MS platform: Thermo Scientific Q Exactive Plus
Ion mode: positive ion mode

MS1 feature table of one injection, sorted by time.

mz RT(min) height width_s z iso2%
158.961 0.13 1.1e6 4 - -
88.076 0.24 2.1e6 7 - -
158.961 0.24 1.1e6 9 - -
88.076 0.31 2.0e6 3 - -
158.961 0.39 1.0e6 21 - -
98.512 0.46 2.5e6 12 - -
88.076 0.47 2.1e6 21 - -
493.226 0.61 5.4e5 4 - -
228.614 0.63 6.6e5 5 - -
119.014 0.65 8.8e5 2 - -
496.908 0.65 8.3e5 3 - -
332.964 0.65 5.2e5 3 - -
260.010 0.67 4.2e6 4 1 33
286.958 0.67 4.0e6 3 - -
283.026 0.67 3.8e6 4 1 29
268.948 0.67 3.8e6 3 - -
202.970 0.67 3.7e6 3 - -
102.970 0.67 3.6e6 3 - -
424.955 0.67 3.5e6 3 - -
201.973 0.67 3.4e6 3 - -
400.938 0.67 3.3e6 3 - -
425.952 0.67 3.2e6 3 - -
136.008 0.67 3.0e6 3 - -
88.990 0.67 2.7e6 4 - -
100.548 0.67 2.7e6 3 - -
87.993 0.67 2.6e6 3 - -
147.031 0.67 2.6e6 4 - -
309.974 0.67 2.6e6 3 - -
170.046 0.67 2.4e6 4 - -
280.993 0.67 2.3e6 3 - -
156.014 0.67 2.3e6 4 - -
140.526 0.67 2.2e6 3 - -
94.544 0.67 2.0e6 3 - -
353.947 0.67 2.0e6 3 - -
128.519 0.67 2.0e6 3 - -
140.027 0.67 1.9e6 3 - -
251.160 0.67 1.8e6 4 - -
245.995 0.67 1.8e6 3 - -
426.953 0.67 1.7e6 3 - -
337.969 0.67 1.7e6 3 - -
401.940 0.67 1.7e6 3 - -
129.979 0.67 1.6e6 2 - -
382.928 0.67 1.6e6 3 - -
95.545 0.67 1.6e6 3 - -
287.959 0.67 1.6e6 3 - -
398.906 0.67 1.5e6 3 - -
142.035 0.67 1.5e6 4 - -
402.936 0.67 1.5e6 3 1 -
119.118 0.67 1.5e6 4 - -
330.931 0.67 1.5e6 3 - -
355.980 0.67 1.5e6 3 - -
270.945 0.67 1.4e6 3 - -
187.056 0.67 1.4e6 4 - -
152.032 0.67 1.4e6 3 - -
269.948 0.67 1.4e6 3 - -
288.955 0.67 1.3e6 3 - -
439.932 0.67 1.2e6 2 - -
147.516 0.67 1.2e6 4 - -
93.043 0.67 1.2e6 3 - -
416.916 0.67 1.2e6 3 - -
124.024 0.67 1.1e6 4 - -
106.004 0.67 1.1e6 3 - -
218.109 0.67 1.1e6 3 - -
165.051 0.67 1.0e6 4 - -
227.984 0.67 1.0e6 3 - -
310.975 0.67 9.7e5 3 - -
410.923 0.67 9.7e5 2 - -
103.550 0.67 9.6e5 3 - -
371.957 0.67 9.3e5 3 - -
327.985 0.67 9.2e5 3 - -
468.913 0.67 9.2e5 3 - -
338.970 0.67 9.0e5 3 - -
91.024 0.67 8.7e5 3 - -
427.950 0.67 8.2e5 2 - -
314.953 0.67 8.1e5 3 - -
470.912 0.67 8.0e5 3 - -
114.558 0.67 7.7e5 3 - -
240.953 0.67 7.7e5 3 - -
102.535 0.67 7.7e5 4 - -
498.906 0.67 7.6e5 3 - -
192.062 0.67 7.3e5 4 - -
137.025 0.67 7.2e5 3 - -
298.187 0.67 7.1e5 6 - -
304.969 0.67 7.0e5 2 - -
356.981 0.67 6.8e5 3 - -
101.527 0.67 6.8e5 4 - -
395.960 0.67 6.7e5 3 - -
584.893 0.67 6.7e5 3 - -
91.014 0.67 6.4e5 3 - -
114.022 0.67 6.1e5 4 - -
97.424 0.67 6.0e5 6 - -
125.530 0.67 5.8e5 3 - -
158.012 0.67 5.3e5 2 - -
147.990 0.67 5.0e5 4 - -
256.015 0.67 4.9e5 3 - -
149.953 0.68 4.2e6 3 - -
131.129 0.68 3.9e6 3 - -
97.991 0.68 2.9e6 3 - -
234.961 0.68 2.8e6 3 - -
240.967 0.68 2.2e6 3 - -
151.950 0.68 2.2e6 4 - -
185.023 0.68 2.1e6 3 - -
88.953 0.68 1.9e6 3 - -
275.171 0.68 1.8e6 3 - -
153.948 0.68 1.7e6 3 - -
263.933 0.68 1.6e6 3 - -
190.979 0.68 1.5e6 4 - -
92.522 0.68 1.5e6 3 - -
312.920 0.68 1.4e6 3 - -
114.103 0.68 1.4e6 4 - -
142.097 0.68 1.4e6 3 - -
104.049 0.68 1.3e6 3 - -
149.597 0.68 1.3e6 3 - -
269.010 0.68 1.3e6 3 - -
265.930 0.68 1.3e6 3 - -
304.960 0.68 1.3e6 2 - -
214.917 0.68 1.2e6 4 - -
234.181 0.68 1.2e6 4 - -
107.001 0.68 1.1e6 4 - -
108.536 0.68 1.1e6 3 - -
174.025 0.68 1.1e6 3 - -
162.007 0.68 1.0e6 3 - -
194.975 0.68 9.4e5 3 - -
274.140 0.68 8.7e5 3 - -
267.929 0.68 8.7e5 2 - -
221.150 0.68 8.4e5 3 - -
192.976 0.68 8.2e5 3 - -
281.943 0.68 8.2e5 3 - -
400.903 0.68 7.9e5 2 - -
164.067 0.68 7.7e5 3 - -
88.023 0.68 7.6e5 3 - -
126.594 0.68 7.6e5 3 - -
284.925 0.68 7.1e5 3 - -
130.522 0.68 6.9e5 2 - -
171.992 0.68 6.9e5 4 - -
235.165 0.68 6.9e5 3 - -
145.741 0.68 5.3e5 4 - -
204.134 0.69 3.5e6 4 - -
171.149 0.69 3.3e6 4 - -
129.576 0.69 1.9e6 2 - -
161.128 0.69 1.5e6 3 - -
129.138 0.69 1.3e6 4 - -
102.571 0.69 9.8e5 4 - -
261.156 0.69 8.9e5 2 - -
234.145 0.69 5.8e5 3 - -
189.173 0.69 5.2e5 3 - -
471.218 0.70 3.5e6 3 - -
123.078 0.70 3.3e6 2 - -
114.061 0.70 2.2e6 2 - -
114.073 0.70 2.1e6 2 - -
186.082 0.70 1.9e6 2 - -
174.118 0.70 1.9e6 2 - -
148.110 0.70 1.8e6 2 - -
213.098 0.70 1.7e6 3 - -
121.068 0.70 1.6e6 2 - -
218.150 0.70 1.4e6 3 - -
231.065 0.70 1.3e6 5 - -
128.070 0.70 1.3e6 3 - -
262.140 0.70 1.2e6 2 - -
257.124 0.70 1.0e6 3 - -
160.084 0.70 8.3e5 4 - -
198.087 0.70 7.9e5 2 - -
212.103 0.70 6.7e5 3 - -
243.109 0.70 6.4e5 3 - -
227.115 0.71 2.1e6 4 - -
168.077 0.71 1.8e6 3 - -
182.092 0.71 1.8e6 6 - -
170.092 0.71 1.1e6 7 - -
285.119 0.71 4.5e5 6 - -
185.069 0.73 2.7e6 4 - -
194.033 0.73 1.6e6 5 - -
205.155 0.73 1.2e6 4 - -
84.911 0.74 2.9e6 3 - -
213.075 0.74 2.6e6 3 - -
218.043 0.74 1.9e6 3 - -
169.096 0.74 1.8e6 4 - -
86.909 0.74 1.2e6 3 - -
144.618 0.74 9.7e5 3 - -
260.197 0.74 9.3e5 4 - -
357.117 0.74 7.8e5 3 - -
144.126 0.75 2.7e6 2 - -
202.191 0.75 2.5e6 4 - -
145.097 0.75 2.4e6 4 - -
303.155 0.75 2.0e6 4 - -
143.574 0.75 1.9e6 5 - -
99.584 0.75 1.2e6 3 - -
191.590 0.75 1.1e6 5 - -
163.071 0.75 1.1e6 3 - -
241.031 0.75 9.1e5 5 - -
466.214 0.75 8.7e5 4 - -
196.081 0.75 5.2e5 5 - -
116.034 0.76 3.0e6 3 - -
336.140 0.76 2.1e6 6 1 -
122.586 0.76 1.5e6 3 - -
374.096 0.76 1.4e6 4 - -
273.119 0.76 1.3e6 3 - -
222.108 0.76 1.2e6 4 - -
273.144 0.76 1.0e6 4 - -
245.053 0.76 4.8e5 3 - -
261.119 0.76 4.6e5 4 - -
255.134 0.78 3.6e6 3 - -
143.081 0.78 2.6e6 3 - -
98.060 0.78 2.4e6 5 - -
746.211 0.78 2.1e6 3 - -
207.097 0.78 1.6e6 3 - -
243.134 0.78 1.6e6 3 - -
217.082 0.78 1.5e6 6 - -
217.155 0.78 1.3e6 3 - -
112.896 0.78 1.2e6 3 - -
245.081 0.78 1.1e6 3 - -
317.145 0.78 1.0e6 5 - -
251.036 0.78 9.9e5 3 - -
333.166 0.78 8.3e5 5 - -
309.129 0.78 7.8e5 3 - -
395.058 0.78 7.8e5 4 - -
248.088 0.78 5.8e5 3 - -
278.098 0.78 5.2e5 3 - -
337.171 0.78 5.2e5 6 - -
300.059 0.78 4.9e5 3 - -
85.029 0.79 3.9e6 6 - -
204.098 0.79 3.8e6 5 - -
156.042 0.79 3.7e6 2 - -
97.028 0.79 3.6e6 6 - -
266.123 0.79 3.4e6 3 - -
584.158 0.79 3.4e6 3 - -
192.055 0.79 3.1e6 3 - -
252.108 0.79 3.1e6 4 - -
164.092 0.79 2.9e6 3 - -
490.176 0.79 2.8e6 2 - -
145.049 0.79 2.8e6 5 - -
264.119 0.79 2.8e6 3 - -
546.202 0.79 2.6e6 3 - -
248.124 0.79 2.6e6 3 - -
131.542 0.79 2.3e6 3 - -
157.097 0.79 2.2e6 2 - -
279.047 0.79 2.1e6 3 - -
301.151 0.79 2.1e6 5 - -
180.087 0.79 2.1e6 6 - -
259.140 0.79 2.0e6 3 - -
117.102 0.79 1.9e6 2 - -
325.113 0.79 1.9e6 3 - -
261.048 0.79 1.8e6 3 - -
543.131 0.79 1.7e6 3 - -
234.108 0.79 1.7e6 4 - -
85.048 0.79 1.6e6 3 - -
436.240 0.79 1.6e6 3 - -
233.006 0.79 1.5e6 3 - -
270.101 0.79 1.5e6 3 1 -
309.058 0.79 1.5e6 3 - -
270.118 0.79 1.4e6 3 - -
183.050 0.79 1.4e6 3 - -
365.105 0.79 1.4e6 2 - -
249.045 0.79 1.3e6 3 - -
238.129 0.79 1.0e6 3 - -
314.075 0.79 9.9e5 4 - -
122.537 0.79 9.8e5 3 - -
242.054 0.79 9.4e5 3 - -
188.066 0.79 8.4e5 3 - -
208.118 0.79 7.7e5 3 - -
160.060 0.79 7.2e5 8 - -
194.102 0.79 7.2e5 3 - -
234.097 0.79 7.2e5 7 - -
273.048 0.79 6.3e5 3 - -
705.184 0.79 5.6e5 3 - -
299.074 0.79 5.2e5 3 - -
708.255 0.79 5.1e5 3 - -
291.130 0.79 4.9e5 4 - -
175.595 0.80 3.7e6 4 - -
191.102 0.80 3.7e6 3 - -
192.087 0.80 3.3e6 5 - -
221.113 0.80 3.0e6 3 - -
88.076 0.80 2.9e6 15 - -
305.134 0.80 2.9e6 7 - -
320.145 0.80 2.8e6 6 - -
262.103 0.80 2.7e6 4 - -
292.114 0.80 2.1e6 3 - -
113.000 0.80 2.0e6 4 - -
282.118 0.80 1.9e6 5 - -
127.039 0.80 1.9e6 8 - -
438.171 0.80 1.5e6 3 - -
129.066 0.80 1.5e6 3 - -
143.118 0.80 1.1e6 5 - -
360.150 0.80 1.1e6 3 - -
367.134 0.80 1.0e6 3 - -
239.139 0.80 9.3e5 3 - -
236.113 0.80 7.6e5 5 - -
323.145 0.80 7.0e5 8 - -
242.113 0.80 6.1e5 8 - -
101.071 0.80 5.7e5 3 - -
208.611 0.81 3.7e6 3 - -
292.102 0.81 3.6e6 5 - -
190.119 0.81 2.7e6 3 - -
245.137 0.81 2.7e6 2 - -
199.605 0.81 2.6e6 4 - -
178.053 0.81 1.3e6 4 - -
202.107 0.81 1.1e6 5 - -
351.069 0.81 1.0e6 3 - -
366.139 0.81 7.6e5 5 - -
246.061 0.82 3.8e6 2 - -
337.160 0.82 3.2e6 3 - -
126.055 0.82 3.0e6 6 - -
302.027 0.82 2.5e6 3 - -
96.044 0.82 2.2e6 3 - -
198.088 0.82 2.0e6 3 - -
335.156 0.82 1.5e6 2 - -
263.087 0.82 1.2e6 5 - -
254.069 0.82 1.0e6 3 - -
319.125 0.82 1.0e6 4 - -
228.050 0.82 7.9e5 4 - -
172.072 0.82 7.6e5 5 - -
109.028 0.82 7.5e5 6 - -
258.145 0.82 6.6e5 8 - -
256.082 0.83 3.8e6 3 - -
83.049 0.83 2.2e6 2 - -
100.592 0.83 2.0e6 3 - -
306.130 0.83 1.8e6 3 - -
224.059 0.83 1.7e6 3 - -
425.176 0.83 1.6e6 3 - -
218.114 0.83 1.5e6 5 - -
351.176 0.83 1.5e6 4 - -
363.068 0.83 1.4e6 4 - -
238.038 0.83 1.3e6 3 - -
238.092 0.83 1.3e6 8 - -
202.082 0.83 1.1e6 4 - -
305.145 0.83 1.0e6 3 - -
314.109 0.83 9.7e5 3 - -
342.139 0.83 9.1e5 8 - -
170.081 0.83 8.2e5 3 - -
349.135 0.83 7.3e5 5 - -
115.039 0.83 5.3e5 5 - -
81.034 0.83 5.3e5 6 - -
146.092 0.84 4.2e6 2 - -
119.049 0.84 4.2e6 2 - -
259.129 0.84 4.1e6 3 - -
286.140 0.84 4.1e6 3 - -
416.141 0.84 3.9e6 2 - -
158.081 0.84 3.8e6 3 - -
213.123 0.84 3.8e6 3 - -
261.145 0.84 3.7e6 3 - -
218.102 0.84 3.6e6 3 - -
304.150 0.84 3.6e6 3 - -
294.118 0.84 3.6e6 2 - -
192.032 0.84 3.5e6 2 - -
403.171 0.84 3.4e6 2 - -
290.135 0.84 3.3e6 3 - -
256.129 0.84 3.3e6 2 - -
158.092 0.84 3.3e6 3 - -
142.123 0.84 3.3e6 3 - -
264.090 0.84 3.2e6 2 - -
205.118 0.84 3.1e6 6 - -
250.129 0.84 3.1e6 3 - -
240.087 0.84 3.0e6 2 - -
292.085 0.84 2.9e6 2 - -
212.103 0.84 2.8e6 3 - -
321.166 0.84 2.8e6 2 - -
176.055 0.84 2.7e6 3 - -
277.139 0.84 2.7e6 3 - -
248.113 0.84 2.7e6 3 - -
258.109 0.84 2.7e6 3 - -
244.202 0.84 2.6e6 2 - -
188.116 0.84 2.6e6 3 - -
262.129 0.84 2.5e6 2 - -
228.098 0.84 2.4e6 4 - -
232.129 0.84 2.3e6 3 - -
121.065 0.84 2.3e6 2 - -
361.171 0.84 2.2e6 2 - -
119.083 0.84 2.2e6 3 - -
296.099 0.84 2.1e6 3 - -
268.104 0.84 2.1e6 3 - -
302.135 0.84 2.1e6 3 - -
129.102 0.84 2.0e6 3 - -
269.161 0.84 2.0e6 2 - -
254.077 0.84 2.0e6 3 - -
172.097 0.84 2.0e6 2 - -
95.049 0.84 2.0e6 2 - -
383.147 0.84 1.9e6 2 - -
303.166 0.84 1.9e6 3 - -
274.103 0.84 1.9e6 3 - -
334.160 0.84 1.9e6 5 - -
195.113 0.84 1.8e6 2 - -
275.124 0.84 1.8e6 3 - -
226.108 0.84 1.8e6 3 - -
259.093 0.84 1.7e6 4 - -
121.040 0.84 1.7e6 2 - -
231.134 0.84 1.7e6 2 - -
318.130 0.84 1.6e6 3 - -
276.156 0.84 1.6e6 3 - -
288.119 0.84 1.6e6 2 - -
409.182 0.84 1.6e6 2 - -
220.118 0.84 1.5e6 3 - -
284.099 0.84 1.5e6 2 - -
307.150 0.84 1.5e6 4 - -
102.091 0.84 1.4e6 3 - -
272.124 0.84 1.4e6 4 - -
526.243 0.84 1.3e6 3 - -
375.224 0.84 1.3e6 3 - -
226.119 0.84 1.3e6 3 - -
175.144 0.84 1.3e6 2 - -
289.139 0.84 1.3e6 3 - -
347.156 0.84 1.2e6 2 - -
